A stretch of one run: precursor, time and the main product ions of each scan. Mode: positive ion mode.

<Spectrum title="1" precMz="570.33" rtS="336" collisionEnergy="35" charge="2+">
<mz>483.02 491.93 506.02 539.52 541.52 542.36 561.54</mz>
<relInt>41 57 73 57 999 99 144</relInt>
</Spectrum>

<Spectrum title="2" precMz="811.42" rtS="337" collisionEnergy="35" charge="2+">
<mz>666.15 666.89 680.20 680.92 723.04 736.76 737.49 788.46 794.05 1066.45 1164.55 1165.50 1166.49 1222.44</mz>
<relInt>129 76 560 166 186 999 322 267 89 87 115 236 65 78</relInt>
</Spectrum>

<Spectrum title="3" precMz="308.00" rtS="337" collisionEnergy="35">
<mz>175.18 202.07 208.07 209.15 244.09 245.12 265.92 280.02</mz>
<relInt>71 256 87 86 874 123 507 999</relInt>
</Spectrum>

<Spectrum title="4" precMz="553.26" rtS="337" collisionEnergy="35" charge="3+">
<mz>425.87 451.75 460.60 538.42 541.79 575.21 575.98 631.98 676.36 681.74 690.50 691.34 732.97 747.11</mz>
<relInt>270 330 261 292 417 331 233 705 464 311 999 283 446 292</relInt>
</Spectrum>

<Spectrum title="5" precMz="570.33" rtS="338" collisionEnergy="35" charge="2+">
<mz>482.94 505.93 539.52 541.51 561.52</mz>
<relInt>69 61 86 999 118</relInt>
</Spectrum>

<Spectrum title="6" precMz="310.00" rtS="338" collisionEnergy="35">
<mz>177.15 202.09 204.06 208.12 209.12 211.17 244.09 245.37 246.11 247.16 268.08 281.47 282.11</mz>
<relInt>78 97 193 52 62 41 341 82 642 84 529 50 999</relInt>
</Spectrum>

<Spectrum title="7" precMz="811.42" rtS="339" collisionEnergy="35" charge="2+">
<mz>666.20 680.23 680.95 722.76 728.00 736.89 788.29 793.51 1065.41 1066.42 1164.49 1165.51 1166.48 1222.57</mz>
<relInt>127 417 112 103 64 999 149 70 49 75 66 151 63 80</relInt>
</Spectrum>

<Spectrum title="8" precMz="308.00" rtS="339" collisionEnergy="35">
<mz>175.10 201.98 208.13 209.18 244.05 245.03 265.92 280.01</mz>
<relInt>80 272 88 75 892 106 463 999</relInt>
</Spectrum>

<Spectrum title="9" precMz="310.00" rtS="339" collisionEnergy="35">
<mz>177.11 202.12 204.12 208.12 209.15 244.06 245.07 246.05 247.03 267.98 282.09</mz>
<relInt>57 113 195 45 47 297 57 622 86 514 999</relInt>
</Spectrum>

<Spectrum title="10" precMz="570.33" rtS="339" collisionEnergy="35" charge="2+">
<mz>491.95 505.98 541.48 561.51</mz>
<relInt>56 70 999 128</relInt>
</Spectrum>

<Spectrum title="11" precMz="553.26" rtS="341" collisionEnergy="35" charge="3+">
<mz>457.06 533.54 538.32 541.94 575.37 622.00 631.77 632.50 676.53 681.63 690.45 701.63 733.05 747.04</mz>
<relInt>150 187 152 299 356 240 368 322 370 170 999 312 324 157</relInt>
</Spectrum>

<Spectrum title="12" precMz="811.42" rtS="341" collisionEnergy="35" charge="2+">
<mz>666.60 680.20 680.92 722.75 728.18 736.76 737.45 788.30 793.61 1066.47 1164.65 1165.53 1166.58 1222.57</mz>
<relInt>126 540 126 148 95 999 251 197 105 69 100 153 70 66</relInt>
</Spectrum>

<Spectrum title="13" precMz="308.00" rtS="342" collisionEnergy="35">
<mz>175.12 180.18 202.11 208.10 209.17 244.05 245.08 266.01 280.05</mz>
<relInt>72 43 252 74 86 903 143 470 999</relInt>
</Spectrum>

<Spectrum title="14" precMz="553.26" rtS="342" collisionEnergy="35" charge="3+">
<mz>425.97 457.29 460.71 532.11 533.36 541.89 575.50 631.89 676.54 681.81 690.53 701.57 733.04 747.01</mz>
<relInt>184 140 156 216 176 394 295 517 338 178 999 325 210 126</relInt>
</Spectrum>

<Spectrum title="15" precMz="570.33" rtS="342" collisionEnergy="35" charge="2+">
<mz>492.02 505.79 539.50 541.49 561.36</mz>
<relInt>57 49 84 999 88</relInt>
</Spectrum>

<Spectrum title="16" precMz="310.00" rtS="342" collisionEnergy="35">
<mz>177.14 202.11 204.03 208.10 209.13 244.06 245.23 246.11 247.17 267.94 281.97</mz>
<relInt>56 92 164 46 56 273 72 547 69 462 999</relInt>
</Spectrum>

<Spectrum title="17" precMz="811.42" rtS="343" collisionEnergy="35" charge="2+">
<mz>666.13 679.88 680.50 722.77 736.70 737.43 788.57 793.54 1065.40 1066.38 1164.48 1165.48 1166.47 1222.47</mz>
<relInt>113 115 521 93 999 344 197 126 53 88 79 167 76 81</relInt>
</Spectrum>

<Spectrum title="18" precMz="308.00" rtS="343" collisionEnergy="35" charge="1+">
<mz>175.12 202.08 208.11 209.08 244.09 245.17 265.96 279.96</mz>
<relInt>86 275 75 84 902 119 504 999</relInt>
</Spectrum>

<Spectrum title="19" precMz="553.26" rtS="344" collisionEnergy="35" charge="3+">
<mz>451.77 528.66 538.25 547.21 575.44 622.36 630.50 632.05 680.70 682.49 690.49 701.90 733.19 733.91</mz>
<relInt>172 233 272 296 312 301 249 501 170 278 999 162 219 425</relInt>
</Spectrum>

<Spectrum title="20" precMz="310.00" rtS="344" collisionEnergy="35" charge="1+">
<mz>177.06 201.97 203.98 208.18 209.22 244.14 245.99 247.19 267.99 282.01</mz>
<relInt>63 115 178 48 73 289 685 81 512 999</relInt>
</Spectrum>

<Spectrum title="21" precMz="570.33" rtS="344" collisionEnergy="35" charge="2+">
<mz>483.00 491.92 505.81 539.41 541.49 561.50</mz>
<relInt>44 49 43 54 999 135</relInt>
</Spectrum>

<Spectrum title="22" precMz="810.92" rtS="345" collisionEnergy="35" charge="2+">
<mz>666.03 679.82 680.44 722.60 727.57 736.26 736.94 787.82 788.53 793.07 1065.40 1164.52 1165.50 1221.54</mz>
<relInt>263 434 411 221 99 999 695 194 159 117 165 305 136 137</relInt>
</Spectrum>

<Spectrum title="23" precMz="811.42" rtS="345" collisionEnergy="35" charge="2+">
<mz>665.80 666.53 680.07 680.87 723.01 727.71 736.62 737.40 788.07 793.16 1065.45 1164.54 1165.53 1221.55</mz>
<relInt>73 93 503 70 93 62 999 131 186 70 68 156 111 68</relInt>
</Spectrum>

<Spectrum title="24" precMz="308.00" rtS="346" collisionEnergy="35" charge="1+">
<mz>175.07 202.08 208.09 209.15 244.04 245.10 265.97 280.00</mz>
<relInt>84 292 62 82 909 133 489 999</relInt>
</Spectrum>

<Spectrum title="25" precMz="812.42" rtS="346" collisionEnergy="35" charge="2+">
<mz>667.04 680.47 681.41 722.96 723.97 737.02 737.95 789.47 794.70 1165.47 1166.53 1167.53 1223.58 1224.50</mz>
<relInt>152 466 440 92 139 662 999 332 190 108 136 152 69 90</relInt>
</Spectrum>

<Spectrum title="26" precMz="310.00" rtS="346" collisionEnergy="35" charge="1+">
<mz>177.08 202.11 203.98 208.07 209.09 244.04 245.18 246.05 247.10 267.92 282.00</mz>
<relInt>65 89 173 52 65 275 103 575 83 489 999</relInt>
</Spectrum>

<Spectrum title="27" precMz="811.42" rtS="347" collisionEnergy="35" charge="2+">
<mz>666.49 680.19 680.94 722.81 727.99 736.33 736.96 788.52 793.67 1066.41 1164.50 1165.48 1166.66 1222.55</mz>
<relInt>159 540 124 153 69 197 999 239 88 78 84 168 64 78</relInt>
</Spectrum>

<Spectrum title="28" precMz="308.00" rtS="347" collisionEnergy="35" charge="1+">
<mz>174.99 180.18 202.08 208.07 209.24 244.07 245.05 265.92 279.99</mz>
<relInt>84 43 264 69 67 776 127 443 999</relInt>
</Spectrum>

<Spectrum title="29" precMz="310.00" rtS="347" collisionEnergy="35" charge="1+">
<mz>177.12 202.04 204.04 208.12 209.21 244.02 245.98 247.19 268.00 282.00</mz>
<relInt>61 82 195 45 62 295 561 92 519 999</relInt>
</Spectrum>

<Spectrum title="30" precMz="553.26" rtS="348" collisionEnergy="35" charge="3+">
<mz>456.97 467.96 528.06 532.05 533.32 541.61 575.59 622.53 632.06 676.31 681.61 690.29 691.16 701.45</mz>
<relInt>378 336 383 346 462 395 903 332 999 355 383 864 694 369</relInt>
</Spectrum>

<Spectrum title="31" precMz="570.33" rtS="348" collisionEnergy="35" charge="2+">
<mz>506.05 539.63 541.52 561.52</mz>
<relInt>80 80 999 136</relInt>
</Spectrum>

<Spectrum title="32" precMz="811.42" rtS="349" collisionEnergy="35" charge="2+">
<mz>665.91 666.54 680.20 680.91 722.77 736.90 788.54 793.63 1066.55 1164.48 1165.54 1166.48 1221.64 1222.54</mz>
<relInt>64 115 467 174 104 999 184 64 65 78 189 53 47 63</relInt>
</Spectrum>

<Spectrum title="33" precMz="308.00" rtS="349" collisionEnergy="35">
<mz>175.04 202.03 208.15 209.12 244.06 245.09 266.00 280.04</mz>
<relInt>83 278 71 101 853 129 488 999</relInt>
</Spectrum>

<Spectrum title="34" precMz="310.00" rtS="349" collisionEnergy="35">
<mz>177.16 202.13 204.01 208.22 209.19 244.05 245.15 246.05 247.10 267.42 268.03 282.00</mz>
<relInt>53 89 197 45 51 265 79 516 84 44 449 999</relInt>
</Spectrum>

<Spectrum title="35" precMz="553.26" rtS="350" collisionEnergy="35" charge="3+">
<mz>382.44 468.22 468.91 498.14 514.35 531.99 566.15 575.47 631.95 669.35 690.87 694.24 733.07 765.58</mz>
<relInt>532 994 457 649 453 891 410 999 572 459 845 435 775 630</relInt>
</Spectrum>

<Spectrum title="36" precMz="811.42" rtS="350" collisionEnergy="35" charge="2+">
<mz>666.14 679.90 680.52 722.84 736.94 788.60 793.28 794.02 995.56 1066.61 1164.44 1165.46 1222.57</mz>
<relInt>69 111 279 56 999 205 63 50 53 49 75 144 62</relInt>
</Spectrum>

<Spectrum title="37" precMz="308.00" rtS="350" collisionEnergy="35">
<mz>175.14 202.05 208.11 209.18 244.08 245.18 266.03 279.98</mz>
<relInt>82 291 75 82 928 107 459 999</relInt>
</Spectrum>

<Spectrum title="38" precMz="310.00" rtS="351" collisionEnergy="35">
<mz>177.05 202.04 204.10 208.11 209.07 244.12 245.27 246.11 247.15 268.04 281.99</mz>
<relInt>49 107 186 71 60 304 63 587 90 522 999</relInt>
</Spectrum>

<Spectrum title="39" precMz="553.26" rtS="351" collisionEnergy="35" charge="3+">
<mz>457.05 529.52 538.45 541.56 542.26 575.47 621.84 622.65 631.95 676.47 690.20 691.04 701.57 732.83</mz>
<relInt>255 263 340 339 231 528 285 257 999 561 686 614 450 343</relInt>
</Spectrum>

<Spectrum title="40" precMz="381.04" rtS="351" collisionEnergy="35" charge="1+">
<mz>312.08 312.95</mz>
<relInt>403 999</relInt>
</Spectrum>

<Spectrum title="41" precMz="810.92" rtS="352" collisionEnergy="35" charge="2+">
<mz>665.77 666.45 680.02 722.58 736.57 737.41 788.03 793.05 994.51 1065.50 1164.51 1165.49 1221.47 1222.52</mz>
<relInt>84 57 568 140 999 63 176 82 46 75 190 112 71 46</relInt>
</Spectrum>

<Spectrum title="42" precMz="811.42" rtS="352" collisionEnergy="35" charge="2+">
<mz>666.07 679.80 680.53 722.63 736.61 737.43 788.13 793.09 793.97 1065.45 1066.44 1164.49 1165.53 1221.55</mz>
<relInt>129 231 344 141 999 167 178 76 50 70 51 149 118 60</relInt>
</Spectrum>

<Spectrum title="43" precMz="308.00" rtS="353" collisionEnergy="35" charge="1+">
<mz>175.12 202.00 208.17 209.12 244.06 245.16 266.00 279.99</mz>
<relInt>111 270 71 71 823 120 509 999</relInt>
</Spectrum>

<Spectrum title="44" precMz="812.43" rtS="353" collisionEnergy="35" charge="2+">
<mz>666.41 667.36 680.20 681.13 681.85 723.68 737.03 737.95 789.24 789.95 794.85 1165.50 1166.52 1167.53</mz>
<relInt>117 118 193 567 101 151 613 999 268 73 80 93 118 138</relInt>
</Spectrum>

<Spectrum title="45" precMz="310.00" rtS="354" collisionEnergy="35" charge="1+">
<mz>177.10 202.08 204.14 208.13 209.24 244.09 245.23 246.03 247.15 268.01 282.01</mz>
<relInt>66 86 187 42 63 297 75 575 82 515 999</relInt>
</Spectrum>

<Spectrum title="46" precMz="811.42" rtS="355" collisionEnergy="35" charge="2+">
<mz>666.15 680.36 722.90 728.05 736.77 737.45 788.46 793.62 1065.43 1066.52 1164.60 1165.54 1166.59 1222.52</mz>
<relInt>154 651 168 59 999 301 245 112 58 78 119 156 67 89</relInt>
</Spectrum>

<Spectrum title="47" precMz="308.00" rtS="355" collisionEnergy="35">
<mz>175.15 202.09 208.17 209.19 244.05 245.17 265.94 280.01</mz>
<relInt>101 304 76 100 909 144 555 999</relInt>
</Spectrum>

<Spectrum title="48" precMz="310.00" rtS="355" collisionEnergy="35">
<mz>177.17 202.08 204.11 208.13 209.24 244.07 246.01 247.05 267.97 282.09</mz>
<relInt>55 78 197 67 61 301 696 87 505 999</relInt>
</Spectrum>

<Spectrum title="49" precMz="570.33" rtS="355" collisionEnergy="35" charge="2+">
<mz>482.95 491.95 506.02 539.53 541.49 561.57</mz>
<relInt>54 49 81 58 999 147</relInt>
</Spectrum>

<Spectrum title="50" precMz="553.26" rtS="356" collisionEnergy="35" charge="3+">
<mz>425.86 451.36 457.03 533.47 541.83 575.42 621.87 632.03 676.51 681.68 690.49 701.63 733.47 747.00</mz>
<relInt>195 148 201 231 365 364 255 529 384 145 999 176 170 164</relInt>
</Spectrum>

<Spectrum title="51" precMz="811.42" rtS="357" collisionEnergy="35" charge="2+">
<mz>665.80 666.44 680.17 680.97 723.13 736.66 737.44 788.19 793.58 1065.42 1066.45 1164.52 1165.53 1222.57</mz>
<relInt>55 124 512 118 133 999 214 171 96 52 71 121 149 65</relInt>
</Spectrum>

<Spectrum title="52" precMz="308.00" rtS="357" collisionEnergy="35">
<mz>175.17 202.01 208.20 209.16 244.11 245.16 266.03 280.00</mz>
<relInt>86 278 66 105 855 130 452 999</relInt>
</Spectrum>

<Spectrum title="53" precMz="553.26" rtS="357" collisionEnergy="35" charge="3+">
<mz>425.97 527.84 541.64 575.29 621.73 631.71 632.55 676.23 677.06 681.58 690.25 690.87 701.48 732.97</mz>
<relInt>399 350 624 355 452 913 532 360 343 495 855 999 597 638</relInt>
</Spectrum>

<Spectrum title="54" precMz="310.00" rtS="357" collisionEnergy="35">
<mz>177.12 202.08 204.00 208.13 209.13 244.07 245.20 246.07 247.18 267.94 281.27 282.07</mz>
<relInt>72 100 213 51 59 337 76 607 94 512 49 999</relInt>
</Spectrum>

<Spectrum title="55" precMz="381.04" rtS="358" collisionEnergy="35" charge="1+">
<mz>311.97 313.04</mz>
<relInt>324 999</relInt>
</Spectrum>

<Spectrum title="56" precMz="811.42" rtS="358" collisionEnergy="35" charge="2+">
<mz>666.12 680.18 722.57 727.66 736.29 737.02 788.09 793.60 1065.46 1066.47 1164.50 1165.51 1221.50 1222.48</mz>
<relInt>218 999 193 68 745 979 276 131 107 87 246 182 85 98</relInt>
</Spectrum>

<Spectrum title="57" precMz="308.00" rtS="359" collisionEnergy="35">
<mz>175.12 180.18 201.97 208.11 209.22 244.03 245.07 265.90 280.03</mz>
<relInt>90 41 293 89 99 900 125 522 999</relInt>
</Spectrum>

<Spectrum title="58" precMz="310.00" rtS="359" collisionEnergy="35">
<mz>177.13 202.09 203.98 208.13 209.14 244.02 245.28 246.06 247.04 267.39 268.04 282.05</mz>
<relInt>51 103 169 47 71 278 87 579 82 44 479 999</relInt>
</Spectrum>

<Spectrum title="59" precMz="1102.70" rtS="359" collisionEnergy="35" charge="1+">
<mz>339.22 485.41 486.17 607.19 608.25 647.24 648.25 665.23 666.25 892.39 893.47 971.39 1044.39 1084.58</mz>
<relInt>125 232 266 120 109 243 279 598 999 118 80 95 303 473</relInt>
</Spectrum>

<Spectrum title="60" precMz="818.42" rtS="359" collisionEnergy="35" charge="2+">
<mz>665.77 679.93 722.54 736.46 744.60 777.80 786.53 801.10 994.39 1065.44 1164.56 1165.60 1221.61 1358.61</mz>
<relInt>156 687 216 791 119 440 999 146 124 200 440 152 150 86</relInt>
</Spectrum>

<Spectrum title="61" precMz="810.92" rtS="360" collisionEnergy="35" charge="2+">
<mz>665.99 679.99 680.84 722.59 736.36 736.97 787.76 788.53 793.08 1065.46 1164.48 1165.47 1221.56 1222.64</mz>
<relInt>163 673 94 202 999 572 147 154 105 126 255 138 83 83</relInt>
</Spectrum>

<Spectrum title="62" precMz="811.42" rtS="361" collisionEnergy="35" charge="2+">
<mz>666.22 680.36 723.00 736.77 737.45 788.49 793.61 995.55 1065.50 1066.49 1164.51 1165.56 1166.62 1222.55</mz>
<relInt>155 663 215 999 288 226 79 44 49 73 106 228 54 101</relInt>
</Spectrum>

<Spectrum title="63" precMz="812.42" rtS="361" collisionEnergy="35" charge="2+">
<mz>667.10 680.11 681.10 681.86 723.83 737.18 737.99 789.21 789.90 794.56 1067.53 1166.54 1167.66 1224.47</mz>
<relInt>205 275 765 73 266 887 999 380 89 165 89 213 131 69</relInt>
</Spectrum>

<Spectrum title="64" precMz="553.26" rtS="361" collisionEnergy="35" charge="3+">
<mz>425.95 451.32 457.11 481.20 533.77 541.74 547.44 575.49 621.91 632.03 676.57 690.24 691.01 733.03</mz>
<relInt>312 336 368 311 350 725 328 587 371 961 467 999 951 329</relInt>
</Spectrum>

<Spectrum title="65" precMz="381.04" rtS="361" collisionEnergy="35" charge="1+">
<mz>312.05 312.97</mz>
<relInt>420 999</relInt>
</Spectrum>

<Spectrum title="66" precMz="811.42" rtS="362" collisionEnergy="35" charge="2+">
<mz>666.13 680.14 680.90 722.64 736.40 737.08 788.14 788.90 793.62 1066.41 1164.51 1165.50 1221.56 1222.56</mz>
<relInt>188 844 161 192 785 999 213 107 131 103 192 218 83 118</relInt>
</Spectrum>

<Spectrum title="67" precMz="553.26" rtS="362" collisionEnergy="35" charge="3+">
<mz>456.89 527.55 532.51 533.92 541.77 575.45 632.10 676.52 680.05 681.59 690.23 691.05 701.34 733.34</mz>
<relInt>383 284 252 251 508 424 981 529 222 272 999 912 277 509</relInt>
</Spectrum>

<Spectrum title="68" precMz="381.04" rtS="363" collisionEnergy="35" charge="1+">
<mz>311.96 312.97</mz>
<relInt>327 999</relInt>
</Spectrum>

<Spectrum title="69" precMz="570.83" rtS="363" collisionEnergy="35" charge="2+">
<mz>483.05 491.98 506.01 539.57 541.52 542.37 561.38 562.11</mz>
<relInt>56 58 60 56 999 99 99 60</relInt>
</Spectrum>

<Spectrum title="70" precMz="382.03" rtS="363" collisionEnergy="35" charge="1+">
<mz>313.91</mz>
<relInt>999</relInt>
</Spectrum>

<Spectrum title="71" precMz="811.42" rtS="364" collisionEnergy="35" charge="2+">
<mz>665.79 666.54 680.10 681.01 722.64 736.60 737.41 788.10 793.18 1065.44 1164.49 1165.49 1221.54 1222.49</mz>
<relInt>73 82 532 60 130 999 144 168 66 67 142 110 72 62</relInt>
</Spectrum>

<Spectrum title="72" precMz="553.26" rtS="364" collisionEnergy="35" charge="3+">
<mz>425.93 451.48 457.00 533.44 538.31 541.80 575.41 630.39 631.93 676.99 681.58 690.45 701.53 733.02</mz>
<relInt>190 149 175 136 194 318 339 140 471 176 150 999 194 232</relInt>
</Spectrum>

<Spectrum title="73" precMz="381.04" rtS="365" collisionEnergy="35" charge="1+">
<mz>312.00 312.95</mz>
<relInt>312 999</relInt>
</Spectrum>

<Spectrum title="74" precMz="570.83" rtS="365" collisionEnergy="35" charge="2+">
<mz>482.96 491.75 505.76 506.61 539.56 541.54 542.39 561.49</mz>
<relInt>48 45 48 55 65 999 130 145</relInt>
</Spectrum>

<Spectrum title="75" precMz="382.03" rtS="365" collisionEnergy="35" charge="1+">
<mz>313.90</mz>
<relInt>999</relInt>
</Spectrum>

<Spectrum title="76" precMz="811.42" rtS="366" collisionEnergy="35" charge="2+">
<mz>666.20 666.97 680.15 680.94 722.85 736.25 737.03 788.58 793.23 1065.53 1066.50 1164.51 1165.53 1222.56</mz>
<relInt>149 56 504 163 181 244 999 196 68 62 64 104 131 69</relInt>
</Spectrum>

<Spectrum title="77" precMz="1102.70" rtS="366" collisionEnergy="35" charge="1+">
<mz>339.01 485.32 486.22 487.35 505.21 647.25 648.17 665.23 666.21 875.85 892.27 971.36 1044.23 1084.62</mz>
<relInt>59 139 283 58 73 121 272 621 999 62 71 82 323 447</relInt>
</Spectrum>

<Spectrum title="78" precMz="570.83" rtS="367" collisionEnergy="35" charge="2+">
<mz>482.99 492.02 505.94 539.53 541.52 542.36 561.48</mz>
<relInt>48 53 69 57 999 105 126</relInt>
</Spectrum>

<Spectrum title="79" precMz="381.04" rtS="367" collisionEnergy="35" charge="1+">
<mz>311.92 312.95</mz>
<relInt>309 999</relInt>
</Spectrum>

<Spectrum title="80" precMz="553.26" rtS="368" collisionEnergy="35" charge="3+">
<mz>425.96 451.43 457.09 481.19 533.64 541.88 575.39 621.97 632.07 676.56 690.47 701.59 732.76 733.57</mz>
<relInt>274 226 198 184 231 425 340 163 530 418 999 191 167 197</relInt>
</Spectrum>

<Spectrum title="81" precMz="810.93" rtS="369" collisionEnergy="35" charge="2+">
<mz>533.28 666.07 680.05 722.38 723.09 736.30 736.95 787.79 788.47 793.07 1065.55 1164.54 1165.52 1221.50</mz>
<relInt>85 248 805 150 117 999 749 155 151 153 108 302 132 110</relInt>
</Spectrum>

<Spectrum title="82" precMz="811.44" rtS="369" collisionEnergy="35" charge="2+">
<mz>666.61 680.35 722.95 728.19 736.74 737.49 788.52 793.74 1065.45 1066.53 1164.63 1165.54 1166.54 1222.63</mz>
<relInt>121 621 161 66 999 323 202 93 48 82 99 175 61 85</relInt>
</Spectrum>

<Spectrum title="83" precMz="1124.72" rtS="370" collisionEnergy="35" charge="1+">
<mz>1066.93 1106.58</mz>
<relInt>726 999</relInt>
</Spectrum>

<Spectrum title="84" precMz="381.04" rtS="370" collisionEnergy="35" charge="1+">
<mz>219.06 311.93 312.96 371.79</mz>
<relInt>105 288 999 58</relInt>
</Spectrum>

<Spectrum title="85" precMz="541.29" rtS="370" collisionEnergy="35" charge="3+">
<mz>424.58 456.17 475.80 491.25 493.89 498.63 626.57 679.74 736.64 737.35 743.95</mz>
<relInt>53 82 143 133 73 141 45 263 999 261 62</relInt>
</Spectrum>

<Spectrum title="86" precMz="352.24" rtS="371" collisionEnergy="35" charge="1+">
<mz>235.09</mz>
<relInt>999</relInt>
</Spectrum>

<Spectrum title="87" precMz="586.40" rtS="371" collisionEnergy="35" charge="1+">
<mz>235.18 351.23 352.02 468.19 468.89</mz>
<relInt>190 138 503 86 999</relInt>
</Spectrum>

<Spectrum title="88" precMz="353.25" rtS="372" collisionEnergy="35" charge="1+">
<mz>235.15 236.24</mz>
<relInt>555 999</relInt>
</Spectrum>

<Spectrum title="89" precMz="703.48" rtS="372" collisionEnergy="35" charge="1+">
<mz>468.91 586.06</mz>
<relInt>725 999</relInt>
</Spectrum>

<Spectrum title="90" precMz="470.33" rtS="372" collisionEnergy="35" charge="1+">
<mz>235.15 236.22 351.92 352.85</mz>
<relInt>334 217 413 999</relInt>
</Spectrum>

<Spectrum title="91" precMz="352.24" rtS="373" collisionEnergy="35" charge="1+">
<mz>235.10</mz>
<relInt>999</relInt>
</Spectrum>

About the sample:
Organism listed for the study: Spinacia oleracea
Instrument: LTQ-FT (Thermo Fisher Scientific)
This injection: tissue: leaf; cultivar: Kanaji; organism: Spinacia oleracea
Dataset: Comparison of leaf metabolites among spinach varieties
